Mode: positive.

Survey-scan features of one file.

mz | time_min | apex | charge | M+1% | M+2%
510.492 | 13.94 | 1.3e1 | - | - | -
145.956 | 13.94 | 3.5e1 | - | - | -
142.971 | 13.94 | 9.0e0 | - | - | -
542.536 | 13.94 | 6.1e0 | - | - | -
144.985 | 13.95 | 2.3e1 | - | - | -
552.505 | 13.95 | 2.1e1 | - | - | -
188.974 | 13.95 | 1.5e1 | - | - | -
440.425 | 13.95 | 1.2e1 | - | - | -
169.971 | 13.95 | 7.1e0 | - | - | -
139.992 | 13.96 | 5.7e1 | - | - | -
600.569 | 13.96 | 1.2e1 | - | - | -
355.264 | 13.97 | 1.8e1 | - | - | -
690.673 | 13.97 | 1.0e1 | - | - | -
302.885 | 13.97 | 8.6e0 | - | - | -
165.990 | 13.98 | 2.5e1 | - | - | -
186.981 | 13.99 | 9.5e1 | - | - | -
141.965 | 13.99 | 6.1e1 | - | - | -
137.965 | 13.99 | 1.0e1 | - | - | -
591.553 | 13.99 | 9.1e0 | - | - | -
112.518 | 14.00 | 3.7e1 | - | - | -
142.998 | 14.00 | 2.6e1 | - | - | -
534.510 | 14.01 | 1.5e1 | - | - | -
485.103 | 14.02 | 1.5e1 | - | - | -
512.545 | 14.02 | 1.3e1 | - | - | -
546.500 | 14.03 | 1.1e1 | - | - | -
243.887 | 14.04 | 2.8e1 | - | - | -
494.494 | 14.04 | 1.5e1 | - | - | -
646.621 | 14.04 | 1.3e1 | - | - | -
648.661 | 14.04 | 8.1e0 | - | - | -
117.959 | 14.04 | 7.1e0 | - | - | -
101.518 | 14.04 | 4.8e0 | - | - | -
140.956 | 14.05 | 1.4e1 | - | - | -
101.007 | 14.05 | 9.8e0 | - | - | -
113.963 | 14.05 | 1.2e1 | - | - | -
138.987 | 14.05 | 8.0e0 | - | - | -
114.017 | 14.06 | 1.1e1 | - | - | -
102.039 | 14.06 | 1.1e1 | - | - | -
110.020 | 14.07 | 5.3e1 | - | - | -
112.521 | 14.07 | 4.4e1 | - | - | -
565.561 | 14.07 | 1.0e1 | - | - | -
143.962 | 14.08 | 6.4e1 | - | - | -
100.015 | 14.08 | 1.9e1 | - | - | -
100.510 | 14.09 | 6.8e1 | - | - | -
451.410 | 14.09 | 1.0e1 | - | - | -
186.986 | 14.10 | 9.1e1 | - | - | -
166.976 | 14.10 | 7.1e0 | - | - | -
145.964 | 14.12 | 3.5e1 | - | - | -
154.968 | 14.12 | 3.3e1 | - | - | -
512.532 | 14.12 | 1.5e1 | - | - | -
139.046 | 14.12 | 7.5e0 | - | - | -
355.256 | 14.14 | 1.9e1 | - | - | -
580.550 | 14.15 | 1.8e1 | - | - | -
443.323 | 14.16 | 2.8e1 | - | - | -
143.962 | 14.17 | 6.6e1 | - | - | -
284.910 | 14.17 | 3.4e1 | - | - | -
505.456 | 14.17 | 1.0e1 | - | - | -
535.516 | 14.17 | 9.7e0 | - | - | -
597.628 | 14.17 | 7.1e0 | - | - | -
141.963 | 14.18 | 5.7e1 | - | - | -
144.980 | 14.18 | 2.0e1 | - | - | -
245.880 | 14.18 | 1.6e1 | - | - | -
512.510 | 14.18 | 1.3e1 | - | - | -
139.990 | 14.19 | 6.0e1 | - | - | -
102.029 | 14.19 | 9.8e0 | - | - | -
492.462 | 14.20 | 3.2e1 | - | - | -
113.965 | 14.20 | 1.1e1 | - | - | -
149.985 | 14.20 | 1.0e1 | - | - | -
583.582 | 14.21 | 1.1e1 | - | - | -
186.982 | 14.21 | 9.6e1 | - | - | -
614.529 | 14.21 | 1.7e1 | - | - | -
630.604 | 14.21 | 1.4e1 | - | - | -
341.243 | 14.22 | 7.9e0 | - | - | -
113.018 | 14.23 | 5.3e1 | - | - | -
620.673 | 14.23 | 1.0e1 | - | - | -
112.522 | 14.24 | 4.5e1 | - | - | -
646.611 | 14.26 | 1.8e1 | - | - | -
552.541 | 14.27 | 2.8e1 | - | - | -
607.591 | 14.27 | 1.2e1 | - | - | -
550.513 | 14.28 | 3.4e1 | - | - | -
490.454 | 14.28 | 1.9e1 | - | - | -
468.436 | 14.28 | 1.8e1 | - | - | -
506.470 | 14.29 | 2.2e1 | - | - | -
568.621 | 14.29 | 1.6e1 | - | - | -
143.963 | 14.31 | 7.1e1 | - | - | -
143.966 | 14.32 | 7.0e1 | - | - | -
111.523 | 14.33 | 8.2e1 | - | - | -
466.441 | 14.33 | 3.1e1 | - | - | -
112.519 | 14.34 | 4.6e1 | - | - | -
100.014 | 14.34 | 2.5e1 | - | - | -
781.542 | 14.34 | 2.3e1 | - | - | -
644.625 | 14.34 | 1.6e1 | - | - | -
100.511 | 14.35 | 6.5e1 | - | - | -
536.516 | 14.35 | 3.0e1 | - | - | -
477.426 | 14.37 | 8.1e0 | - | - | -
542.550 | 14.38 | 1.4e1 | - | - | -
590.577 | 14.39 | 2.8e1 | - | - | -
185.995 | 14.39 | 2.3e1 | - | - | -
567.573 | 14.39 | 1.7e1 | - | - | -
101.007 | 14.39 | 1.1e1 | - | - | -
594.603 | 14.40 | 3.2e1 | - | - | -
112.523 | 14.42 | 4.6e1 | - | - | -
165.989 | 14.42 | 1.9e1 | - | - | -
596.666 | 14.42 | 1.4e1 | - | - | -
153.972 | 14.43 | 1.2e1 | - | - | -
450.417 | 14.44 | 1.2e1 | - | - | -
565.560 | 14.45 | 2.2e1 | - | - | -
483.463 | 14.45 | 1.3e1 | - | - | -
455.458 | 14.45 | 7.1e0 | - | - | -
139.990 | 14.46 | 5.9e1 | - | - | -
496.450 | 14.46 | 1.6e1 | - | - | -
654.653 | 14.46 | 1.2e1 | - | - | -
534.492 | 14.47 | 2.9e1 | - | - | -
144.983 | 14.47 | 2.3e1 | - | - | -
355.262 | 14.47 | 1.7e1 | - | - | -
502.414 | 14.47 | 1.3e1 | - | - | -
113.972 | 14.47 | 1.2e1 | - | - | -
466.443 | 14.48 | 2.9e1 | - | - | -
509.481 | 14.48 | 1.9e1 | - | - | -
588.517 | 14.48 | 1.4e1 | - | - | -
578.576 | 14.49 | 4.1e1 | - | - | -
546.512 | 14.49 | 2.5e1 | - | - | -
101.076 | 14.49 | 5.3e1 | - | - | -
470.468 | 14.49 | 1.9e1 | - | - | -
678.688 | 14.49 | 1.6e1 | - | - | -
111.526 | 14.50 | 8.3e1 | - | - | -
486.483 | 14.50 | 1.2e1 | - | - | -
686.616 | 14.51 | 1.1e1 | - | - | -
137.966 | 14.51 | 8.6e0 | - | - | -
495.462 | 14.52 | 1.5e1 | - | - | -
504.456 | 14.53 | 3.3e1 | - | - | -
558.504 | 14.53 | 1.9e1 | - | - | -
102.084 | 14.53 | 1.1e1 | - | - | -
482.474 | 14.54 | 3.7e1 | - | - | -
145.964 | 14.54 | 3.1e1 | - | - | -
158.971 | 14.54 | 3.0e1 | - | - | -
670.639 | 14.54 | 1.6e1 | - | - | -
115.966 | 14.54 | 1.1e1 | - | - | -
241.883 | 14.54 | 2.3e1 | - | - | -
579.569 | 14.54 | 2.1e1 | - | - | -
509.471 | 14.55 | 2.4e1 | - | - | -
154.967 | 14.55 | 2.3e1 | - | - | -
610.626 | 14.55 | 1.8e1 | - | - | -
506.466 | 14.56 | 4.3e1 | - | - | -
528.519 | 14.56 | 1.6e1 | - | - | -
139.986 | 14.57 | 5.9e1 | - | - | -
676.650 | 14.57 | 1.8e1 | - | - | -
492.457 | 14.59 | 4.2e1 | - | - | -
144.983 | 14.59 | 2.2e1 | - | - | -
143.967 | 14.60 | 6.5e1 | - | - | -
546.515 | 14.60 | 2.9e1 | - | - | -
158.955 | 14.60 | 1.8e1 | - | - | -
111.522 | 14.61 | 7.6e1 | - | - | -
538.537 | 14.61 | 5.1e1 | - | - | -
142.989 | 14.61 | 2.1e1 | - | - | -
511.518 | 14.61 | 1.8e1 | - | - | -
635.627 | 14.61 | 1.6e1 | - | - | -
679.659 | 14.61 | 7.1e0 | - | - | -
494.478 | 14.62 | 4.5e1 | - | - | -
566.550 | 14.62 | 4.4e1 | - | - | -
112.522 | 14.63 | 4.5e1 | - | - | -
582.583 | 14.64 | 4.9e1 | - | - | -
521.553 | 14.64 | 1.7e1 | - | - | -
495.449 | 14.64 | 1.5e1 | - | - | -
554.557 | 14.65 | 4.4e1 | - | - | -
537.524 | 14.65 | 2.8e1 | - | - | -
113.975 | 14.65 | 9.1e0 | - | - | -
781.535 | 14.66 | 3.7e1 | - | - | -
568.583 | 14.66 | 3.6e1 | - | - | -
534.489 | 14.67 | 4.5e1 | - | - | -
538.520 | 14.67 | 3.8e1 | - | - | -
100.013 | 14.67 | 1.6e1 | - | - | -
507.464 | 14.68 | 1.7e1 | - | - | -
565.507 | 14.69 | 1.5e1 | - | - | -
505.442 | 14.69 | 1.5e1 | - | - | -
186.010 | 14.69 | 1.3e1 | - | - | -
438.412 | 14.70 | 1.3e1 | - | - | -
586.542 | 14.71 | 3.0e1 | - | - | -
508.489 | 14.71 | 6.4e1 | - | - | -
140.996 | 14.71 | 5.3e1 | - | - | -
502.448 | 14.71 | 2.0e1 | - | - | -
143.964 | 14.72 | 8.2e1 | - | - | -
101.072 | 14.72 | 5.4e1 | - | - | -
112.518 | 14.72 | 4.8e1 | - | - | -
139.993 | 14.73 | 5.6e1 | - | - | -
494.454 | 14.73 | 5.1e1 | - | - | -
596.594 | 14.74 | 3.2e1 | - | - | -
616.570 | 14.75 | 3.5e1 | - | - | -
523.494 | 14.75 | 3.2e1 | - | - | -
186.986 | 14.76 | 9.2e1 | - | - | -
580.577 | 14.76 | 6.2e1 | - | - | -
592.573 | 14.76 | 5.8e1 | - | - | -
524.517 | 14.76 | 4.6e1 | - | - | -
468.467 | 14.76 | 4.2e1 | - | - | -
727.668 | 14.76 | 8.1e0 | - | - | -
466.429 | 14.77 | 3.3e1 | - | - | -
112.514 | 14.78 | 2.9e1 | - | - | -
581.566 | 14.78 | 2.7e1 | - | - | -
780.576 | 14.79 | 4.9e1 | - | - | -
560.521 | 14.79 | 4.8e1 | - | - | -
243.892 | 14.79 | 4.7e1 | - | - | -
